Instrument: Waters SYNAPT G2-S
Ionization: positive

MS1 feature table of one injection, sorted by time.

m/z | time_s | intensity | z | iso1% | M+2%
259.081 | 403 | 1.2e3 | - | - | -
130.097 | 403 | 1.1e3 | - | - | -
286.175 | 403 | 1.0e3 | - | - | -
208.097 | 403 | 8.5e2 | - | - | -
332.133 | 403 | 8.1e2 | - | - | -
307.101 | 403 | 6.0e2 | - | - | -
254.102 | 403 | 5.7e2 | - | - | -
260.124 | 403 | 5.6e2 | - | - | -
216.123 | 403 | 5.4e2 | - | - | -
295.165 | 405 | 1.6e3 | 1 | 29 | -
212.091 | 405 | 1.6e3 | - | - | -
760.218 | 405 | 1.2e3 | - | - | -
508.274 | 405 | 1.1e3 | 1 | 33 | -
253.070 | 405 | 9.6e2 | - | - | -
271.080 | 405 | 8.6e2 | - | - | -
707.217 | 405 | 5.5e2 | - | - | -
360.149 | 406 | 2.8e3 | 1 | 21 | -
270.063 | 406 | 2.3e3 | - | - | -
289.091 | 406 | 2.1e3 | - | - | -
298.091 | 406 | 1.7e3 | 1 | 18 | -
702.263 | 406 | 1.3e3 | - | - | -
142.086 | 406 | 1.1e3 | - | - | -
180.086 | 406 | 1.1e3 | - | - | -
109.028 | 406 | 1.1e3 | - | - | -
252.053 | 406 | 1.1e3 | - | - | -
343.123 | 406 | 1.0e3 | 1 | 26 | -
380.154 | 406 | 7.5e2 | - | - | -
122.060 | 406 | 7.1e2 | - | - | -
198.097 | 407 | 6.5e2 | - | - | -
296.161 | 407 | 5.9e2 | - | - | -
289.175 | 408 | 1.6e3 | - | - | -
258.096 | 408 | 1.5e3 | - | - | -
323.159 | 408 | 7.6e2 | - | - | -
283.139 | 408 | 5.5e2 | - | - | -
247.165 | 409 | 1.5e3 | - | - | -
834.237 | 409 | 8.0e2 | - | - | -
302.085 | 409 | 5.5e2 | - | - | -
799.168 | 409 | 5.5e2 | - | - | -
338.087 | 410 | 1.8e3 | - | - | -
244.128 | 410 | 1.6e3 | 1 | 14 | -
182.081 | 410 | 1.4e3 | - | - | -
176.091 | 410 | 1.1e3 | - | - | -
173.021 | 410 | 6.0e2 | - | - | -
761.221 | 410 | 5.5e2 | - | - | -
116.071 | 411 | 1.3e3 | - | - | -
311.160 | 411 | 1.2e3 | - | - | -
305.159 | 412 | 1.3e3 | 1 | 32 | -
305.300 | 412 | 8.4e2 | - | - | -
338.170 | 412 | 8.4e2 | - | - | -
428.189 | 412 | 5.5e2 | - | - | -
154.050 | 413 | 2.2e3 | - | - | -
448.059 | 413 | 1.6e3 | - | - | -
410.104 | 413 | 1.5e3 | - | - | -
283.129 | 413 | 1.4e3 | 1 | 22 | -
335.072 | 413 | 1.3e3 | - | - | -
182.092 | 413 | 8.8e2 | - | - | -
219.047 | 413 | 7.0e2 | - | - | -
350.171 | 413 | 6.1e2 | - | - | -
341.047 | 413 | 5.5e2 | - | - | -
341.171 | 414 | 1.6e3 | 1 | 16 | -
432.086 | 414 | 1.4e3 | - | - | -
224.128 | 414 | 1.4e3 | - | - | -
307.078 | 414 | 1.0e3 | - | - | -
100.076 | 414 | 8.6e2 | - | - | -
196.097 | 414 | 8.6e2 | - | - | -
291.144 | 414 | 7.1e2 | - | - | -
191.047 | 414 | 6.8e2 | - | - | -
383.047 | 414 | 6.3e2 | - | - | -
332.206 | 415 | 9.6e2 | - | - | -
289.139 | 415 | 9.3e2 | - | - | -
225.125 | 415 | 5.7e2 | - | - | -
317.112 | 415 | 5.2e2 | - | - | -
200.103 | 416 | 2.9e3 | - | - | -
158.081 | 416 | 2.5e3 | - | - | -
120.081 | 416 | 1.9e3 | - | - | -
157.097 | 416 | 1.7e3 | - | - | -
213.123 | 416 | 1.1e3 | - | - | -
291.145 | 416 | 1.1e3 | - | - | -
278.102 | 416 | 9.6e2 | - | - | -
175.119 | 416 | 9.5e2 | - | - | -
158.093 | 416 | 7.1e2 | - | - | -
342.190 | 416 | 6.4e2 | - | - | -
115.087 | 416 | 6.1e2 | - | - | -
276.154 | 416 | 6.1e2 | - | - | -
351.099 | 416 | 5.7e2 | - | - | -
362.368 | 416 | 5.6e2 | - | - | -
172.098 | 416 | 5.4e2 | - | - | -
166.053 | 418 | 2.0e3 | - | - | -
351.104 | 418 | 7.4e2 | - | - | -
113.071 | 418 | 6.1e2 | - | - | -
423.106 | 418 | 5.5e2 | - | - | -
335.159 | 418 | 5.4e2 | - | - | -
318.129 | 418 | 5.2e2 | - | - | -
152.034 | 420 | 2.7e3 | - | - | -
305.302 | 420 | 9.7e2 | - | - | -
170.045 | 420 | 9.1e2 | - | - | -
171.065 | 421 | 3.0e3 | - | - | -
547.104 | 421 | 2.2e3 | - | - | -
347.096 | 421 | 1.5e3 | - | - | -
531.130 | 421 | 1.3e3 | 1 | 22 | -
383.048 | 421 | 9.0e2 | - | - | -
185.128 | 421 | 7.3e2 | - | - | -
333.117 | 421 | 6.4e2 | - | - | -
311.075 | 421 | 6.1e2 | - | - | -
268.299 | 421 | 5.6e2 | - | - | -
459.474 | 421 | 5.1e2 | - | - | -
281.112 | 422 | 1.8e3 | - | - | -
235.107 | 422 | 9.8e2 | - | - | -
497.132 | 423 | 3.0e3 | 1 | 25 | -
535.087 | 423 | 2.9e3 | 1 | 28 | 18
453.142 | 423 | 2.8e3 | 1 | 22 | 11
491.098 | 423 | 2.6e3 | 1 | 25 | -
275.069 | 423 | 2.6e3 | - | - | -
519.113 | 423 | 2.3e3 | - | - | -
422.101 | 423 | 2.1e3 | - | - | -
475.125 | 423 | 2.0e3 | 1 | 30 | -
189.033 | 423 | 1.7e3 | - | - | -
173.092 | 423 | 1.5e3 | - | - | -
174.076 | 423 | 1.1e3 | - | - | -
271.061 | 423 | 8.5e2 | - | - | -
243.065 | 423 | 8.4e2 | - | - | -
170.080 | 423 | 8.0e2 | - | - | -
180.102 | 423 | 7.4e2 | - | - | -
314.084 | 423 | 5.4e2 | - | - | -
179.048 | 423 | 5.4e2 | - | - | -
338.171 | 424 | 8.5e2 | - | - | -
153.065 | 424 | 6.4e2 | - | - | -
284.331 | 424 | 6.3e2 | - | - | -
140.107 | 425 | 1.2e3 | - | - | -
132.102 | 425 | 1.0e3 | - | - | -
367.074 | 425 | 9.7e2 | - | - | -
393.099 | 425 | 7.8e2 | - | - | -
147.076 | 425 | 7.6e2 | - | - | -
628.185 | 425 | 6.6e2 | - | - | -
409.073 | 425 | 6.3e2 | - | - | -
226.154 | 425 | 6.1e2 | - | - | -
515.535 | 425 | 5.7e2 | - | - | -
280.091 | 426 | 2.2e3 | - | - | -
610.316 | 426 | 1.1e3 | 1 | 39 | -
311.120 | 426 | 1.0e3 | - | - | -
327.094 | 426 | 1.0e3 | - | - | -
238.071 | 426 | 9.7e2 | - | - | -
282.149 | 426 | 8.6e2 | - | - | -
221.018 | 426 | 7.6e2 | - | - | -
279.134 | 426 | 7.3e2 | - | - | -
243.134 | 426 | 6.7e2 | - | - | -
271.127 | 426 | 6.6e2 | - | - | -
438.160 | 426 | 6.1e2 | - | - | -
177.055 | 426 | 5.3e2 | - | - | -
289.139 | 427 | 1.6e3 | - | - | -
302.086 | 427 | 1.5e3 | - | - | -
141.102 | 427 | 1.1e3 | - | - | -
227.092 | 427 | 1.1e3 | 1 | 21 | -
260.113 | 427 | 7.8e2 | - | - | -
459.088 | 427 | 7.3e2 | - | - | -
378.111 | 427 | 5.4e2 | - | - | -
520.115 | 427 | 5.1e2 | - | - | -
110.071 | 428 | 1.8e3 | - | - | -
738.375 | 428 | 6.0e2 | - | - | -
114.066 | 428 | 5.9e2 | - | - | -
395.094 | 430 | 1.4e3 | - | - | -
156.077 | 430 | 1.3e3 | - | - | -
270.064 | 430 | 1.2e3 | - | - | -
302.182 | 430 | 9.9e2 | - | - | -
443.115 | 430 | 5.7e2 | - | - | -
109.076 | 431 | 2.2e3 | 1 | 7 | -
126.102 | 431 | 1.8e3 | - | - | -
362.216 | 431 | 1.4e3 | 1 | 29 | -
162.055 | 431 | 9.2e2 | - | - | -
229.130 | 431 | 9.1e2 | - | - | -
254.069 | 431 | 5.3e2 | - | - | -
332.206 | 432 | 1.4e3 | - | - | -
326.170 | 433 | 2.8e3 | 1 | 18 | -
233.149 | 433 | 1.7e3 | 1 | 16 | -
330.190 | 433 | 1.6e3 | 1 | 24 | -
191.102 | 433 | 1.5e3 | - | - | -
128.070 | 433 | 1.4e3 | - | - | -
332.095 | 433 | 1.2e3 | - | - | -
253.150 | 433 | 1.2e3 | 1 | 23 | -
133.061 | 433 | 1.1e3 | - | - | -
125.071 | 433 | 5.2e2 | - | - | -
247.128 | 434 | 2.2e3 | - | - | -
210.076 | 434 | 2.0e3 | - | - | -
132.011 | 434 | 1.1e3 | - | - | -
357.212 | 434 | 8.9e2 | - | - | -
345.176 | 434 | 8.5e2 | - | - | -
416.155 | 434 | 7.7e2 | - | - | -
313.138 | 434 | 7.4e2 | - | - | -
212.091 | 434 | 7.3e2 | - | - | -
147.113 | 434 | 7.3e2 | - | - | -
138.021 | 434 | 7.0e2 | - | - | -
348.067 | 434 | 6.9e2 | - | - | -
109.028 | 434 | 6.0e2 | - | - | -
834.247 | 434 | 5.1e2 | - | - | -
127.039 | 435 | 3.0e3 | 1 | 12 | -
317.160 | 435 | 2.0e3 | - | - | -
393.168 | 435 | 1.9e3 | 1 | 26 | -
201.123 | 435 | 1.7e3 | 1 | 22 | -
331.160 | 435 | 1.0e3 | 1 | 27 | -
244.117 | 435 | 9.8e2 | - | - | -
318.163 | 435 | 8.6e2 | - | - | -
175.082 | 435 | 8.6e2 | - | - | -
260.117 | 435 | 8.4e2 | - | - | -
162.076 | 435 | 8.3e2 | - | - | -
227.110 | 435 | 7.8e2 | - | - | -
192.032 | 435 | 7.7e2 | - | - | -
408.148 | 435 | 7.6e2 | - | - | -
180.086 | 435 | 6.7e2 | - | - | -
144.065 | 435 | 6.3e2 | - | - | -
272.125 | 435 | 5.7e2 | - | - | -
342.138 | 436 | 2.5e3 | 1 | 15 | -
324.128 | 436 | 1.7e3 | - | - | -
256.081 | 436 | 1.0e3 | - | - | -
289.090 | 436 | 1.0e3 | - | - | -
175.144 | 436 | 9.1e2 | - | - | -
167.033 | 436 | 7.3e2 | - | - | -
195.086 | 436 | 7.0e2 | - | - | -
297.110 | 436 | 6.3e2 | - | - | -
708.223 | 436 | 6.2e2 | - | - | -
413.190 | 436 | 6.2e2 | - | - | -
456.205 | 436 | 5.6e2 | - | - | -
126.055 | 437 | 2.2e3 | 1 | 11 | -
377.144 | 437 | 1.0e3 | - | - | -
239.138 | 437 | 8.1e2 | - | - | -
346.124 | 437 | 7.8e2 | - | - | -
438.158 | 437 | 6.1e2 | - | - | -
209.080 | 437 | 5.5e2 | - | - | -
127.086 | 437 | 5.3e2 | - | - | -
267.699 | 438 | 7.4e2 | - | - | -
167.070 | 438 | 7.2e2 | - | - | -
723.195 | 438 | 5.2e2 | 1 | 56 | -
524.235 | 439 | 3.0e3 | 1 | 17 | -
305.089 | 439 | 8.3e2 | - | - | -
487.162 | 439 | 6.6e2 | - | - | -
267.435 | 439 | 6.3e2 | - | - | -
267.619 | 439 | 6.3e2 | - | - | -
125.000 | 439 | 5.8e2 | - | - | -
184.073 | 440 | 2.7e3 | - | - | -
533.258 | 440 | 2.2e3 | 1 | 37 | -
289.115 | 440 | 9.3e2 | - | - | -
128.107 | 440 | 8.0e2 | - | - | -
267.587 | 440 | 5.7e2 | - | - | -
118.086 | 440 | 5.4e2 | - | - | -
110.096 | 440 | 5.3e2 | - | - | -
759.213 | 442 | 1.2e3 | - | - | -
426.196 | 442 | 7.9e2 | - | - | -
235.055 | 442 | 6.7e2 | - | - | -
121.028 | 442 | 6.0e2 | - | - | -
267.402 | 442 | 5.7e2 | - | - | -
357.215 | 443 | 6.5e2 | - | - | -
267.111 | 443 | 6.3e2 | - | - | -
267.675 | 443 | 5.9e2 | - | - | -
267.707 | 443 | 5.7e2 | - | - | -
330.190 | 444 | 1.9e3 | - | - | -
292.102 | 444 | 1.4e3 | - | - | -
282.151 | 444 | 1.2e3 | - | - | -
438.195 | 444 | 1.1e3 | - | - | -
810.427 | 444 | 9.0e2 | 1 | 45 | -
167.033 | 444 | 8.7e2 | - | - | -
267.654 | 444 | 8.1e2 | - | - | -
197.045 | 444 | 6.8e2 | - | - | -
164.064 | 444 | 6.5e2 | - | - | -
197.081 | 445 | 1.2e3 | - | - | -
408.148 | 445 | 7.6e2 | - | - | -
196.060 | 445 | 6.8e2 | - | - | -
834.227 | 445 | 5.9e2 | 1 | 78 | -
393.167 | 446 | 1.5e3 | - | - | -
179.070 | 446 | 6.8e2 | - | - | -
137.059 | 446 | 6.3e2 | - | - | -
312.161 | 446 | 6.2e2 | - | - | -
626.311 | 447 | 1.8e3 | 1 | 34 | -
239.138 | 447 | 9.2e2 | - | - | -
275.095 | 447 | 8.2e2 | 1 | 30 | -
297.110 | 447 | 5.9e2 | - | - | -
134.096 | 447 | 5.8e2 | - | - | -
260.125 | 447 | 5.4e2 | - | - | -
377.144 | 448 | 1.4e3 | - | - | -
190.016 | 448 | 6.6e2 | - | - | -
279.099 | 448 | 5.5e2 | - | - | -
286.141 | 448 | 5.4e2 | - | - | -
180.101 | 449 | 1.1e3 | - | - | -
164.106 | 449 | 7.9e2 | - | - | -
267.642 | 449 | 7.7e2 | - | - | -
267.628 | 449 | 7.2e2 | - | - | -
267.720 | 449 | 6.1e2 | - | - | -
150.057 | 449 | 6.1e2 | - | - | -
267.563 | 449 | 5.3e2 | - | - | -
267.527 | 449 | 5.2e2 | - | - | -
533.258 | 450 | 2.5e3 | 1 | 25 | -
249.123 | 450 | 2.2e3 | - | - | -
154.086 | 450 | 1.8e3 | - | - | -
179.117 | 450 | 1.2e3 | - | - | -
267.682 | 450 | 7.6e2 | - | - | -
267.635 | 450 | 7.2e2 | - | - | -
267.670 | 450 | 6.6e2 | - | - | -
267.691 | 450 | 6.5e2 | - | - | -
272.043 | 450 | 6.2e2 | - | - | -
267.582 | 451 | 7.7e2 | - | - | -
267.607 | 451 | 7.2e2 | - | - | -
205.133 | 451 | 5.6e2 | - | - | -
812.439 | 452 | 1.7e3 | - | - | -
442.097 | 452 | 1.7e3 | - | - | -
260.122 | 452 | 6.5e2 | - | - | -
302.157 | 452 | 5.9e2 | - | - | -
487.167 | 452 | 5.1e2 | - | - | -
685.237 | 454 | 2.1e3 | 1 | 31 | 12
256.093 | 454 | 7.6e2 | - | - | -
644.238 | 454 | 7.6e2 | - | - | -
596.305 | 454 | 5.5e2 | 1 | 45 | -
327.154 | 455 | 1.9e3 | 1 | 25 | -
160.076 | 455 | 1.4e3 | - | - | -
336.107 | 455 | 1.4e3 | - | - | -
128.071 | 455 | 1.4e3 | - | - | -
168.029 | 455 | 1.3e3 | - | - | -
342.157 | 455 | 1.3e3 | - | - | -
702.264 | 455 | 1.1e3 | 1 | 28 | -
204.086 | 455 | 9.6e2 | 1 | 24 | -
340.159 | 455 | 8.8e2 | - | - | -
216.087 | 455 | 8.1e2 | - | - | -
386.165 | 455 | 8.1e2 | - | - | -
159.077 | 455 | 7.1e2 | - | - | -
723.193 | 455 | 6.9e2 | 1 | 58 | -
357.213 | 455 | 6.0e2 | - | - | -
296.160 | 456 | 2.3e3 | - | - | -
304.150 | 456 | 2.1e3 | 1 | 24 | -
185.056 | 456 | 1.8e3 | - | - | -
174.076 | 456 | 1.5e3 | - | - | -
667.227 | 456 | 1.0e3 | - | - | -
269.112 | 456 | 5.9e2 | - | - | -
170.092 | 457 | 1.8e3 | - | - | -
276.118 | 457 | 1.6e3 | - | - | -
810.425 | 457 | 1.4e3 | - | - | -
208.027 | 457 | 1.4e3 | - | - | -
177.102 | 457 | 7.1e2 | - | - | -
285.144 | 457 | 6.9e2 | - | - | -
240.134 | 457 | 6.5e2 | - | - | -
206.102 | 457 | 6.4e2 | - | - | -
242.114 | 457 | 5.9e2 | - | - | -
218.113 | 458 | 2.3e3 | - | - | -
213.123 | 458 | 1.3e3 | - | - | -
232.118 | 458 | 1.2e3 | - | - | -
368.153 | 458 | 1.0e3 | - | - | -
138.973 | 458 | 9.9e2 | - | - | -
451.123 | 458 | 9.8e2 | - | - | -
262.104 | 458 | 9.0e2 | - | - | -
275.091 | 458 | 9.0e2 | - | - | -
258.096 | 458 | 8.8e2 | - | - | -
273.144 | 458 | 5.7e2 | - | - | -
313.139 | 458 | 5.6e2 | - | - | -
644.177 | 458 | 5.3e2 | - | - | -
298.096 | 458 | 5.2e2 | - | - | -
299.150 | 459 | 1.9e3 | - | - | -
283.128 | 459 | 1.8e3 | - | - | -
301.140 | 459 | 1.5e3 | - | - | -
456.152 | 459 | 1.4e3 | 1 | 26 | -
383.203 | 459 | 1.3e3 | 1 | 23 | -
265.085 | 459 | 1.1e3 | - | - | -
370.151 | 459 | 8.5e2 | - | - | -
257.083 | 459 | 8.0e2 | - | - | -
294.098 | 459 | 7.6e2 | - | - | -
318.129 | 459 | 7.3e2 | - | - | -
114.066 | 459 | 6.7e2 | - | - | -
256.118 | 459 | 5.7e2 | - | - | -
275.160 | 460 | 3.0e3 | 1 | 16 | -
124.087 | 460 | 1.9e3 | - | - | -
456.154 | 460 | 1.4e3 | 1 | 26 | -
336.164 | 460 | 1.3e3 | - | - | -
474.163 | 460 | 1.2e3 | - | - | -
274.110 | 460 | 9.8e2 | - | - | -
379.150 | 460 | 9.7e2 | - | - | -
212.092 | 460 | 9.2e2 | - | - | -
203.103 | 460 | 7.3e2 | - | - | -
233.148 | 460 | 5.5e2 | - | - | -
188.092 | 460 | 5.1e2 | - | - | -
295.128 | 461 | 1.8e3 | - | - | -
585.285 | 461 | 1.1e3 | 1 | 24 | -
215.139 | 461 | 1.0e3 | - | - | -
261.108 | 461 | 9.4e2 | - | - | -
166.097 | 461 | 9.2e2 | - | - | -
259.140 | 461 | 8.8e2 | - | - | -
143.082 | 461 | 8.2e2 | - | - | -
238.108 | 461 | 6.6e2 | - | - | -
358.185 | 461 | 6.0e2 | - | - | -
341.168 | 461 | 5.9e2 | - | - | -
246.112 | 461 | 5.7e2 | - | - | -
287.139 | 461 | 5.3e2 | - | - | -
360.201 | 462 | 2.2e3 | 1 | 21 | -
224.091 | 462 | 1.2e3 | - | - | -
362.174 | 462 | 1.0e3 | - | - | -
271.139 | 462 | 8.0e2 | - | - | -
314.161 | 462 | 7.9e2 | - | - | -
118.086 | 462 | 7.0e2 | - | - | -
362.148 | 462 | 5.8e2 | - | - | -
242.102 | 462 | 5.3e2 | - | - | -
313.052 | 463 | 1.8e3 | - | - | -
168.065 | 463 | 1.7e3 | - | - | -
101.060 | 463 | 1.7e3 | - | - | -
247.128 | 463 | 1.3e3 | - | - | -
370.073 | 463 | 9.9e2 | - | - | -
192.032 | 463 | 8.2e2 | - | - | -
